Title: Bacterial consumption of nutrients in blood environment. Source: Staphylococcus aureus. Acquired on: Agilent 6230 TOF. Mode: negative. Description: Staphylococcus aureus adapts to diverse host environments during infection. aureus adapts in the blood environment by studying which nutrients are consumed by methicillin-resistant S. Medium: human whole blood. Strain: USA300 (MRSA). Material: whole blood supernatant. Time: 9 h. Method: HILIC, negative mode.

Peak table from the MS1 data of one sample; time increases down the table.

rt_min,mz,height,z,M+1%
15.30,234.915,6.1e3,-,-
15.32,192.969,1.7e4,-,-
15.33,294.890,7.2e3,-,-
15.35,216.020,6.4e3,-,-
15.35,217.020,6.0e3,-,-
15.42,362.912,7.1e3,-,-
15.43,194.958,1.6e4,-,-
15.43,178.843,6.4e3,-,-
15.45,231.954,8.5e3,-,-
15.45,235.034,7.0e3,-,-
15.45,514.869,6.5e3,-,-
15.47,90.133,1.6e4,-,-
15.47,316.932,1.1e4,-,-
15.48,290.938,8.2e3,-,-
15.48,436.878,5.8e3,-,-
15.52,296.938,6.9e3,-,-
15.52,350.923,6.8e3,-,-
15.55,446.892,7.0e3,-,-
15.55,262.921,6.7e3,-,-
15.58,346.899,7.2e3,-,-
15.58,206.963,6.7e3,-,-
15.58,550.847,6.4e3,-,-
15.60,502.850,6.5e3,-,-
15.60,235.032,6.0e3,-,-
15.62,482.867,9.0e3,-,-
15.62,1038.003,8.8e3,-,-
15.62,500.850,6.6e3,-,-
15.62,234.912,6.5e3,-,-
15.62,570.833,6.0e3,-,-
15.62,466.865,6.0e3,-,-
15.63,414.884,1.2e4,-,-
15.63,294.889,6.9e3,-,-
15.63,528.841,6.1e3,-,-
15.65,326.908,7.9e3,-,-
15.65,340.922,7.0e3,-,-
15.65,508.858,6.8e3,-,-
15.67,160.974,1.0e4,-,-
15.67,516.826,6.2e3,-,-
15.67,418.886,6.2e3,-,-
15.68,370.896,9.9e3,-,-
15.68,175.964,8.9e3,-,-
15.68,434.871,7.6e3,-,-
15.68,338.907,5.9e3,-,-
15.70,374.904,7.2e3,-,-
15.70,476.856,6.9e3,-,-
15.70,502.855,5.9e3,-,-
15.72,356.916,1.1e4,-,-
15.72,150.947,7.3e3,-,-
15.72,168.978,7.1e3,-,-
15.72,544.837,7.0e3,-,-
15.72,340.918,6.8e3,-,-
15.72,506.846,6.0e3,-,-
15.75,456.858,6.5e3,-,-
15.75,464.845,6.1e3,-,-
15.75,472.844,5.9e3,-,-
15.77,442.887,8.0e3,-,-
15.77,452.865,6.9e3,-,-
15.77,448.863,6.4e3,-,-
15.78,394.900,8.0e3,-,-
15.78,550.838,5.9e3,-,-
15.82,290.938,1.1e4,-,-
15.82,376.905,8.1e3,-,-
15.82,240.935,7.5e3,-,-
15.82,460.869,7.1e3,-,-
15.82,416.900,7.0e3,-,-
15.82,524.839,6.2e3,-,-
15.83,231.955,8.6e3,-,-
15.83,190.931,8.0e3,-,-
15.83,438.873,7.5e3,-,-
15.83,532.829,6.7e3,-,-
15.87,258.922,9.3e3,-,-
15.87,362.934,8.4e3,-,-
15.87,294.947,7.7e3,-,-
15.87,294.891,7.6e3,-,-
15.87,398.900,7.6e3,-,-
15.88,466.873,7.8e3,-,-
15.88,206.959,7.8e3,-,-
15.90,306.926,1.1e4,-,-
15.90,234.916,7.7e3,-,-
15.90,340.919,6.1e3,-,-
15.92,388.885,1.0e4,-,-
15.92,262.926,8.1e3,-,-
15.92,407.900,6.8e3,-,-
15.92,424.886,6.3e3,-,-
15.92,468.860,6.1e3,-,-
15.92,416.893,5.9e3,-,-
15.93,90.128,1.5e4,-,-
15.93,331.920,9.8e3,-,-
15.95,211.965,8.9e3,-,-
15.95,284.936,8.1e3,-,-
15.97,316.935,1.7e4,-,-
15.97,152.982,1.2e4,-,-
15.97,358.908,6.0e3,-,-
16.00,98.964,1.1e4,-,-
16.00,175.964,8.4e3,-,-
16.00,444.882,7.6e3,-,-
16.00,544.837,6.3e3,-,-
16.02,128.969,1.6e4,-,-
16.02,1022.548,9.0e3,-,-
16.02,1037.989,8.9e3,-,-
16.03,212.957,1.1e4,-,-
16.03,412.901,7.4e3,-,-
16.03,400.896,6.8e3,-,-
16.03,486.869,6.4e3,-,-
16.03,474.860,5.9e3,-,-
16.03,498.837,5.8e3,-,-
16.05,346.906,9.6e3,-,-
16.05,211.961,9.1e3,-,-
16.07,209.961,1.8e4,-,-
16.08,196.954,1.1e4,-,-
16.08,289.943,8.9e3,-,-
16.08,464.847,7.5e3,-,-
16.08,294.893,7.1e3,-,-
16.08,236.942,7.0e3,-,-
16.10,362.885,1.3e4,-,-
16.10,428.900,9.6e3,-,-
16.10,352.918,6.5e3,-,-
16.13,504.885,1.1e4,-,-
16.15,338.902,7.7e3,-,-
16.17,209.971,1.7e4,-,-
16.17,186.971,8.7e3,-,-
16.17,484.870,7.3e3,-,-
16.17,532.834,6.7e3,-,-
16.17,454.857,6.6e3,-,-
16.17,528.838,6.0e3,-,-
16.18,362.881,1.3e4,-,-
16.18,234.916,8.4e3,-,-
16.18,252.939,7.7e3,-,-
16.18,284.942,6.7e3,-,-
16.20,432.866,6.9e3,-,-
16.20,566.849,6.2e3,-,-
16.20,340.918,6.0e3,-,-
16.22,1038.019,7.5e3,-,-
16.22,544.830,6.5e3,-,-
16.23,196.952,1.1e4,-,-
16.23,205.960,8.4e3,-,-
16.23,186.969,7.1e3,-,-
16.23,444.880,6.6e3,-,-
16.23,436.869,6.6e3,-,-
16.23,506.852,6.3e3,-,-
16.23,472.876,6.0e3,-,-
16.25,524.832,6.6e3,-,-
16.27,209.960,1.9e4,-,-
16.27,362.889,1.4e4,-,-
16.27,428.896,1.0e4,-,-
16.27,308.923,8.5e3,-,-
16.27,281.937,7.6e3,-,-
16.27,424.888,6.0e3,-,-
16.28,63.984,1.0e4,-,-
16.28,354.922,7.3e3,-,-
16.28,550.851,6.8e3,-,-
16.30,446.873,6.3e3,-,-
16.30,434.868,6.0e3,-,-
16.32,206.959,7.4e3,-,-
16.32,474.869,6.1e3,-,-
16.33,362.880,1.2e4,-,-
16.33,240.932,9.2e3,-,-
16.33,362.934,8.5e3,-,-
16.33,236.948,7.7e3,-,-
16.38,190.930,8.0e3,-,-
16.38,374.906,7.6e3,-,-
16.40,390.904,1.4e4,-,-
16.40,326.909,6.2e3,-,-
16.43,234.918,7.0e3,-,-
16.43,466.875,7.0e3,-,-
16.43,490.866,6.5e3,-,-
16.45,289.943,8.0e3,-,-
16.45,294.894,7.7e3,-,-
16.45,122.975,6.0e3,-,-
16.47,342.993,7.0e3,-,-
16.50,111.865,1.2e4,-,-
16.50,482.861,6.6e3,-,-
16.52,362.888,1.2e4,-,-
16.52,211.963,9.4e3,-,-
16.52,205.959,7.5e3,-,-
16.52,464.844,6.4e3,-,-
16.53,98.965,1.1e4,-,-
16.53,352.915,6.7e3,-,-
16.55,283.005,8.3e3,-,-
16.55,522.832,7.1e3,-,-
16.57,322.921,7.8e3,-,-
16.57,436.875,7.3e3,-,-
16.58,428.901,1.2e4,-,-
16.58,438.878,9.4e3,-,-
16.58,205.963,7.3e3,-,-
16.58,486.867,7.2e3,-,-
16.63,354.918,7.6e3,-,-
16.63,434.871,6.4e3,-,-
16.65,212.959,1.3e4,-,-
16.65,444.887,7.1e3,-,-
16.65,506.864,6.8e3,-,-
16.67,250.962,1.1e4,-,-
16.68,398.903,8.5e3,-,-
16.70,281.005,1.1e4,-,-
16.70,566.848,5.9e3,-,-
16.73,221.956,5.8e3,-,-
16.75,211.960,1.0e4,-,-
16.75,205.960,8.0e3,-,-
16.75,354.919,7.5e3,-,-
16.75,452.859,7.2e3,-,-
